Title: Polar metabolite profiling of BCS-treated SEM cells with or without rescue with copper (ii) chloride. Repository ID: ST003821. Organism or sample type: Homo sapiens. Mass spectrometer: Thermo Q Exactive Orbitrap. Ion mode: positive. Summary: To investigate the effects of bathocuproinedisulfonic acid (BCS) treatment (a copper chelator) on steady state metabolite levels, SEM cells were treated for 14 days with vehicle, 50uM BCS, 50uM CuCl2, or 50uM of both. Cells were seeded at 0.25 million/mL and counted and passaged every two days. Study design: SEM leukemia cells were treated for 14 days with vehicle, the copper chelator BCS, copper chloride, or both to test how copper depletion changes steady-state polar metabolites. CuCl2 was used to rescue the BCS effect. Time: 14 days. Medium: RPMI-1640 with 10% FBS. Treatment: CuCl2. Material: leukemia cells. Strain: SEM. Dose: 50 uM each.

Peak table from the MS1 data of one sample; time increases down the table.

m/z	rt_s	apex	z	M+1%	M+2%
301.090	507	5.9e4	-	-	-
231.097	508	4.8e5	-	-	-
141.999	508	2.7e5	-	-	-
308.133	508	1.1e5	-	-	-
386.162	508	8.8e4	-	-	-
123.989	508	8.5e4	-	-	-
247.140	510	5.6e5	-	-	-
314.084	510	4.3e5	-	-	-
142.134	510	1.5e5	-	-	-
367.092	510	1.5e5	-	-	-
362.065	510	1.3e5	-	-	-
209.003	510	1.1e5	-	-	-
213.088	510	9.5e4	-	-	-
341.083	510	6.5e4	-	-	-
127.050	510	6.4e4	-	-	-
301.031	511	1.6e5	-	-	-
179.128	511	6.0e4	-	-	-
261.120	511	6.0e4	-	-	-
201.087	513	4.3e5	-	-	-
307.026	513	8.4e4	-	-	-
141.051	513	7.2e4	-	-	-
277.032	513	6.1e4	-	-	-
231.047	514	4.6e5	-	-	-
191.103	514	1.8e5	-	-	-
302.086	514	1.4e5	-	-	-
370.166	514	7.6e4	-	-	-
206.194	514	7.5e4	-	-	-
139.018	514	7.5e4	-	-	-
162.113	514	7.4e4	-	-	-
159.113	514	6.5e4	-	-	-
171.102	514	6.0e4	-	-	-
211.019	516	6.9e5	-	-	-
370.986	516	2.8e5	-	-	-
563.108	516	1.2e5	-	-	-
183.076	516	7.1e4	-	-	-
332.094	517	7.2e5	-	-	-
467.043	517	2.8e5	-	-	-
292.014	517	2.2e5	-	-	-
205.118	517	2.0e5	-	-	-
308.984	517	1.8e5	-	-	-
